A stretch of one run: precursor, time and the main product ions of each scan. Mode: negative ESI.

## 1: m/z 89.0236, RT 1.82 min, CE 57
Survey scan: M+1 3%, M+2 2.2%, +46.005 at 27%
52.7408 (rel. 10); 58.4772 (rel. 9); 79.0704 (rel. 9); 83.5650 (rel. 10); 87.2557 (rel. 11); 89.0236 (rel. 100)

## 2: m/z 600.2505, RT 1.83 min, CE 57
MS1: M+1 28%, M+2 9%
96.0592 (rel. 52); 140.8733 (rel. 41); 327.0530 (rel. 48); 458.8068 (rel. 42); 600.2476 (rel. 100)

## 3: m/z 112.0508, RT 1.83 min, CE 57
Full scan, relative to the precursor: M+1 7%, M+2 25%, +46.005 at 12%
62.0783 (rel. 25); 112.0506 (rel. 100)

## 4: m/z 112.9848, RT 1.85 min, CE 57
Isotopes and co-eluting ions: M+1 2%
68.9948 (rel. 100); 112.9847 (rel. 4)

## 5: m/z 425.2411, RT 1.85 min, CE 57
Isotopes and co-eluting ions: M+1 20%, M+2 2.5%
176.2228 (rel. 17); 189.9563 (rel. 15); 213.1247 (rel. 29); 224.1928 (rel. 17); 235.9857 (rel. 16); 351.3403 (rel. 15); 425.2415 (rel. 100)

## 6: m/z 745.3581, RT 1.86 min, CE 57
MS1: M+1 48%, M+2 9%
59.9195 (rel. 56); 116.8955 (rel. 56); 249.9090 (rel. 57); 275.0602 (rel. 50); 454.3491 (rel. 66); 648.0666 (rel. 68); 745.3525 (rel. 100)

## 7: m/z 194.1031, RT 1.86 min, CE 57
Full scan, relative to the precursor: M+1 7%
51.0196 (rel. 100); 58.5297 (rel. 85); 88.8683 (rel. 79); 154.7698 (rel. 98); 186.6376 (rel. 96)

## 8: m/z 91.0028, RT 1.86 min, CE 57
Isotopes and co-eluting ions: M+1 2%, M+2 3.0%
54.5485 (rel. 91); 61.7610 (rel. 100); 76.9945 (rel. 85); 78.2101 (rel. 82)

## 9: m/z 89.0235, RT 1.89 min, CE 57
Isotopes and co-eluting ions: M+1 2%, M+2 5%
57.5759 (rel. 10); 61.9618 (rel. 10); 69.9897 (rel. 11); 89.0235 (rel. 100)

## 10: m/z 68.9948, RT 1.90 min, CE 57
54.5803 (rel. 5); 55.6998 (rel. 5); 68.9949 (rel. 100)

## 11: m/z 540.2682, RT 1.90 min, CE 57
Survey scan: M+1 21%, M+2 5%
111.9380 (rel. 59); 118.9356 (rel. 53); 128.9453 (rel. 54); 312.1553 (rel. 100)

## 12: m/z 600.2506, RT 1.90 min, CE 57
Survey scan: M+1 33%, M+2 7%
51.9592 (rel. 37); 75.2266 (rel. 35); 95.8230 (rel. 38); 256.9776 (rel. 46); 600.2490 (rel. 100)

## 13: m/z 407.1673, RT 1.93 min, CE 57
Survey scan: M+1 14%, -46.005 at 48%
66.2759 (rel. 16); 82.7915 (rel. 18); 104.9393 (rel. 22); 183.1140 (rel. 34); 227.1042 (rel. 100)

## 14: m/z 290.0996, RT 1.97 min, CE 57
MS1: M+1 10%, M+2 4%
61.9874 (rel. 99); 79.0754 (rel. 14); 80.9643 (rel. 100); 206.7557 (rel. 16); 206.9954 (rel. 24)

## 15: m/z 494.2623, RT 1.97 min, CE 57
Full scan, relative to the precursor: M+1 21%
57.3100 (rel. 15); 57.8481 (rel. 16); 84.5308 (rel. 19); 89.1658 (rel. 15); 116.0708 (rel. 27); 135.7920 (rel. 18); 278.8649 (rel. 17); 332.5883 (rel. 20); 370.5204 (rel. 18); 494.2636 (rel. 100)

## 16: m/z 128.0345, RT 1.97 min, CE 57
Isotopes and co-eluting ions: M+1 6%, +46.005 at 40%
51.6525 (rel. 15); 128.0349 (rel. 100)

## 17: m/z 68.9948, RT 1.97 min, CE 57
50.1351 (rel. 4); 51.3989 (rel. 5); 57.5317 (rel. 5); 68.9948 (rel. 100)

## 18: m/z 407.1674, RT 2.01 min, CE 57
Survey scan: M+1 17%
183.1145 (rel. 54); 189.0403 (rel. 36); 206.7565 (rel. 48); 227.1037 (rel. 100)

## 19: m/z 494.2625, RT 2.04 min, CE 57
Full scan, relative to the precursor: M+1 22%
68.8190 (rel. 13); 70.2201 (rel. 13); 122.9344 (rel. 16); 183.3035 (rel. 16); 400.4517 (rel. 16); 494.2639 (rel. 100)

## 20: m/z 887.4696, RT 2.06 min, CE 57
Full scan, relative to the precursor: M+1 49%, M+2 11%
75.4616 (rel. 61); 81.1742 (rel. 63); 85.6947 (rel. 62); 121.8964 (rel. 57); 166.5827 (rel. 76); 183.1506 (rel. 100); 313.6041 (rel. 59); 401.4213 (rel. 66)

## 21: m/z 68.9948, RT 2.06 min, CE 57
52.2102 (rel. 4); 54.7649 (rel. 4); 63.9603 (rel. 4); 66.3622 (rel. 4); 68.9948 (rel. 100)

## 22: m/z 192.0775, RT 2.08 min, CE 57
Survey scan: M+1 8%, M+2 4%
51.3135 (rel. 4); 79.9568 (rel. 4); 81.4732 (rel. 4); 89.7566 (rel. 4); 103.7370 (rel. 4); 115.6339 (rel. 4); 118.0403 (rel. 100); 192.0774 (rel. 72)

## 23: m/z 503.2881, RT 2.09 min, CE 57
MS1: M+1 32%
83.0588 (rel. 12); 191.8687 (rel. 12); 204.2304 (rel. 12); 227.1400 (rel. 18); 503.2849 (rel. 100)

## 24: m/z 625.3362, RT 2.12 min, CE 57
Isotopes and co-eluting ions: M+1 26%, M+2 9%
54.5189 (rel. 20); 63.6308 (rel. 17); 64.5058 (rel. 21); 69.7691 (rel. 19); 118.4661 (rel. 17); 256.5512 (rel. 20); 266.4275 (rel. 22); 273.8388 (rel. 21); 316.8064 (rel. 22); 625.3363 (rel. 100)

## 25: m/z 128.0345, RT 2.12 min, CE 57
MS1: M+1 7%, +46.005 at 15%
89.5624 (rel. 16); 128.0346 (rel. 100)

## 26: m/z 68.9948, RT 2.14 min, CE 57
50.3933 (rel. 4); 55.8290 (rel. 4); 68.9948 (rel. 100)

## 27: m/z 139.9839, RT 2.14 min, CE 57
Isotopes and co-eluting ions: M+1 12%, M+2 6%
57.7179 (rel. 5); 61.6369 (rel. 4); 76.0217 (rel. 7); 82.1624 (rel. 5); 93.5192 (rel. 5); 95.9336 (rel. 100); 100.8183 (rel. 5); 101.3860 (rel. 4); 118.4666 (rel. 5); 139.9837 (rel. 62)

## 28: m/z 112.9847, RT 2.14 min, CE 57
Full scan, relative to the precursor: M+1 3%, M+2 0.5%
68.9948 (rel. 100); 112.9848 (rel. 4)

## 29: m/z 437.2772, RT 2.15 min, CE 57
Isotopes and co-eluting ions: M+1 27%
53.3001 (rel. 26); 54.3813 (rel. 27); 60.9831 (rel. 24); 63.4032 (rel. 25); 74.4211 (rel. 24); 75.8211 (rel. 27); 98.1077 (rel. 24); 283.6323 (rel. 30); 370.6020 (rel. 31); 437.2761 (rel. 100)

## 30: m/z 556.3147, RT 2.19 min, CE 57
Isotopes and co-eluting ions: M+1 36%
63.5763 (rel. 36); 67.9988 (rel. 35); 69.7653 (rel. 36); 74.0682 (rel. 44); 80.3079 (rel. 30); 118.4661 (rel. 33); 159.7478 (rel. 36); 182.7467 (rel. 34); 241.5297 (rel. 41); 276.6481 (rel. 35);
556.3110 (rel. 100)

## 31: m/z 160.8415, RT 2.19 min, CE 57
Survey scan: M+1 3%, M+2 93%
160.8016 (rel. 2); 160.8415 (rel. 100); 160.8662 (rel. 1); 160.8731 (rel. 2); 160.8879 (rel. 1)

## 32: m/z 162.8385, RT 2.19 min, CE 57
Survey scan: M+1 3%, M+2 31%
162.8070 (rel. 1); 162.8132 (rel. 1); 162.8385 (rel. 100); 162.8756 (rel. 2)

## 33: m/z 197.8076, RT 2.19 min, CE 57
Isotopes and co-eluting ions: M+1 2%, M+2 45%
160.8415 (rel. 37); 162.8385 (rel. 100); 197.8076 (rel. 82)

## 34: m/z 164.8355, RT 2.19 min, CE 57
164.8006 (rel. 2); 164.8356 (rel. 100); 164.8799 (rel. 1)

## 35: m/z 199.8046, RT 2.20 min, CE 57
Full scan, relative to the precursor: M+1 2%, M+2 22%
162.8385 (rel. 81); 164.8356 (rel. 74); 199.8046 (rel. 100)

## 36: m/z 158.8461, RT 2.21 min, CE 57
102.8678 (rel. 1); 117.0799 (rel. 1); 158.8462 (rel. 100)

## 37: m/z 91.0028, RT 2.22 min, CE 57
90.7583 (rel. 100)

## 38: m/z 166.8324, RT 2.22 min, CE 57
84.0108 (rel. 1); 116.1537 (rel. 1); 135.9782 (rel. 1); 141.1143 (rel. 1); 159.0744 (rel. 1); 166.8330 (rel. 100)

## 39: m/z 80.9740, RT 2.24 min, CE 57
73.3369 (rel. 100)

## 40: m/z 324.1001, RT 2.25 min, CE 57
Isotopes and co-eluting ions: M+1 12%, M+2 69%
82.9275 (rel. 63); 128.9832 (rel. 62); 180.0815 (rel. 60); 288.1212 (rel. 100)

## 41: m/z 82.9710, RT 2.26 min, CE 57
80.4687 (rel. 100)

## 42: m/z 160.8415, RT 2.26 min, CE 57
84.0070 (rel. 1); 160.8415 (rel. 100)

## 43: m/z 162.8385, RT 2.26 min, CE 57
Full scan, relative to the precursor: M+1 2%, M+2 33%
162.7950 (rel. 1); 162.8385 (rel. 100); 162.8707 (rel. 2)

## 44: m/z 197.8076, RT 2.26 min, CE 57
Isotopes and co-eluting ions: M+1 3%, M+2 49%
160.8415 (rel. 36); 162.8385 (rel. 100); 197.8077 (rel. 60)

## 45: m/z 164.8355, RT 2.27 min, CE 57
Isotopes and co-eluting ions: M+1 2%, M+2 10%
68.9983 (rel. 1); 164.8356 (rel. 100)

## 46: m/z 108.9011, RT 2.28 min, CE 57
52.1670 (rel. 40); 67.7382 (rel. 31); 104.9511 (rel. 38); 108.9011 (rel. 100)

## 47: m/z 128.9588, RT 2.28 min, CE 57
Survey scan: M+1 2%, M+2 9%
108.4609 (rel. 99); 120.8247 (rel. 100); 126.8720 (rel. 99)

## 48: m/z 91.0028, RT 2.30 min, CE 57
54.9680 (rel. 83); 55.9253 (rel. 83); 55.9985 (rel. 80); 59.0329 (rel. 79); 72.0176 (rel. 81); 74.0932 (rel. 75); 75.9035 (rel. 76); 75.9364 (rel. 74); 76.8950 (rel. 84); 81.9657 (rel. 87);
85.9656 (rel. 100); 88.0686 (rel. 69)

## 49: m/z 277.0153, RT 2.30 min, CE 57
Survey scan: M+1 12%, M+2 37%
116.0495 (rel. 52); 120.0712 (rel. 14); 137.8491 (rel. 11); 177.8865 (rel. 13); 187.1904 (rel. 11); 203.0818 (rel. 100); 277.0159 (rel. 19)

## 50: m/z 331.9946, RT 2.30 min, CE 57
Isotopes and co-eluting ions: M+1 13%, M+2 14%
72.0080 (rel. 13); 147.0440 (rel. 26); 147.8927 (rel. 12); 164.0711 (rel. 100); 248.0323 (rel. 20)

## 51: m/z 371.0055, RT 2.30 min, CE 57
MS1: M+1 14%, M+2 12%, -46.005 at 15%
59.9104 (rel. 24); 62.9702 (rel. 26); 116.0495 (rel. 79); 118.9301 (rel. 70); 175.8875 (rel. 27); 203.0813 (rel. 100); 241.0362 (rel. 59); 259.8546 (rel. 30); 287.0474 (rel. 26); 358.8252 (rel. 30)

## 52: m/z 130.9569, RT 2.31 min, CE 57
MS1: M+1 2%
57.2094 (rel. 87); 64.1875 (rel. 100); 117.3239 (rel. 90)

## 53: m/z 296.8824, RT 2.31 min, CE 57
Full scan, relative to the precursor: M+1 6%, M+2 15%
53.1263 (rel. 4); 71.4898 (rel. 4); 83.3156 (rel. 4); 96.3892 (rel. 5); 119.2134 (rel. 5); 128.9587 (rel. 100); 151.4787 (rel. 4)

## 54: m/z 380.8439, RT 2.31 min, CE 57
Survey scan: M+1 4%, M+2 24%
61.8942 (rel. 11); 128.9589 (rel. 100); 162.0134 (rel. 12); 171.0243 (rel. 14); 194.1249 (rel. 15); 311.1556 (rel. 12)

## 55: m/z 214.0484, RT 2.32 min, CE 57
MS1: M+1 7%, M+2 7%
113.0349 (rel. 4); 125.0347 (rel. 5); 130.0866 (rel. 100); 184.0723 (rel. 9)

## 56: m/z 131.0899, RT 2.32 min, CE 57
79.6679 (rel. 3); 91.4151 (rel. 4); 96.8901 (rel. 3); 118.4742 (rel. 4); 131.0901 (rel. 100)

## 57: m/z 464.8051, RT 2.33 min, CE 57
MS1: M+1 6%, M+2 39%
59.1641 (rel. 25); 63.4606 (rel. 27); 74.6166 (rel. 28); 104.1775 (rel. 27); 128.9589 (rel. 100); 136.9485 (rel. 26); 374.4109 (rel. 30)

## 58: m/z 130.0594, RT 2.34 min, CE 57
61.0965 (rel. 85); 71.7858 (rel. 87); 93.6110 (rel. 100); 97.4835 (rel. 89); 100.4745 (rel. 84); 113.9031 (rel. 82)

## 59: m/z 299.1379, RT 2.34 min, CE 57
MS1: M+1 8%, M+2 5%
128.9588 (rel. 22); 130.0865 (rel. 100); 130.9566 (rel. 11); 284.7631 (rel. 5)

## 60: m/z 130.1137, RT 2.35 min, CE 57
53.5080 (rel. 95); 73.5449 (rel. 96); 82.1225 (rel. 100)

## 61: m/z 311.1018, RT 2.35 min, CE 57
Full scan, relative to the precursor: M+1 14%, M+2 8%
94.0712 (rel. 9); 130.0875 (rel. 11); 150.0202 (rel. 10); 170.9141 (rel. 10); 207.2179 (rel. 9); 227.1405 (rel. 100); 303.2995 (rel. 11)

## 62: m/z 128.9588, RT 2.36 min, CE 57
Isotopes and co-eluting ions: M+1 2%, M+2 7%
62.1600 (rel. 86); 74.4715 (rel. 87); 78.2522 (rel. 100); 82.1813 (rel. 97); 92.9317 (rel. 80); 96.4066 (rel. 85); 107.1059 (rel. 94)

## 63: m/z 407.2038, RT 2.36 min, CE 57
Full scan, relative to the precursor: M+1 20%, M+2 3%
78.0136 (rel. 7); 114.0551 (rel. 18); 183.1488 (rel. 8); 227.1398 (rel. 100); 276.2793 (rel. 8)

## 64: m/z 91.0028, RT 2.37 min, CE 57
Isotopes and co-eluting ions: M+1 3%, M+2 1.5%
54.4151 (rel. 87); 84.7288 (rel. 100)

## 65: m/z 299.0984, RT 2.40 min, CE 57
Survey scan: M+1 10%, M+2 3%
66.2669 (rel. 3); 71.0128 (rel. 6); 73.0285 (rel. 7); 119.0341 (rel. 100)

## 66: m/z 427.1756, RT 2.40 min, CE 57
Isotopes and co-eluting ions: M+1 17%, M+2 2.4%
59.3575 (rel. 58); 88.2072 (rel. 44); 93.6012 (rel. 54); 99.2423 (rel. 46); 154.7338 (rel. 70); 247.1126 (rel. 100); 377.3913 (rel. 54); 378.0784 (rel. 50); 380.5492 (rel. 59)

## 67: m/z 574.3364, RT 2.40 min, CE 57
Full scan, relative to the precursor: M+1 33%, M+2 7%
60.4537 (rel. 29); 64.0337 (rel. 34); 80.7337 (rel. 34); 114.0551 (rel. 32); 134.4016 (rel. 31); 150.2355 (rel. 35); 179.4700 (rel. 38); 574.3337 (rel. 100)

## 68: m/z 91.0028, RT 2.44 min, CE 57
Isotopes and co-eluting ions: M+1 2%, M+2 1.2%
50.8043 (rel. 100); 63.6515 (rel. 88)

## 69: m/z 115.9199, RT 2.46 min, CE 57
62.8713 (rel. 2); 72.0442 (rel. 2); 99.9249 (rel. 74); 100.5730 (rel. 2); 115.9199 (rel. 100)

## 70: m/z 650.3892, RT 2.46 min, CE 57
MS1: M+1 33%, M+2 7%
113.0707 (rel. 15); 180.1137 (rel. 36); 185.0818 (rel. 13); 198.1224 (rel. 19); 215.8638 (rel. 14); 231.2304 (rel. 16); 395.3993 (rel. 14); 650.3904 (rel. 100)

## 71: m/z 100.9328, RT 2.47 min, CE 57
99.9249 (rel. 100); 99.9454 (rel. 2); 100.9256 (rel. 3); 100.9327 (rel. 12)

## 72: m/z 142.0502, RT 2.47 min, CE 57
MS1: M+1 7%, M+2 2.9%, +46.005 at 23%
61.8978 (rel. 11); 142.0502 (rel. 100)

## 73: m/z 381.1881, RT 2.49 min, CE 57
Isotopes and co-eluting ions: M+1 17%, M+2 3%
63.9993 (rel. 8); 67.9396 (rel. 9); 71.0433 (rel. 7); 157.1340 (rel. 12); 169.0812 (rel. 8); 201.1240 (rel. 100); 217.7912 (rel. 9); 371.2874 (rel. 9)

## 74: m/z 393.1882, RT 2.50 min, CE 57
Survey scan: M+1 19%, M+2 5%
51.6885 (rel. 69); 60.4861 (rel. 78); 74.8963 (rel. 82); 76.1150 (rel. 85); 91.3495 (rel. 100); 212.9279 (rel. 80); 241.6481 (rel. 82); 366.8329 (rel. 88)

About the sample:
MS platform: Thermo Q Exactive HF hybrid Orbitrap
Sample: material: bacterial growth medium; run type: medium control; medium: Brain Heart Infusion; dose: 20 µM; treatment: Buspironehydrochloride; chromatography: HILIC; ACQUITY UPLC BEH Amide (150 x 2.1mm,1.7um)
Data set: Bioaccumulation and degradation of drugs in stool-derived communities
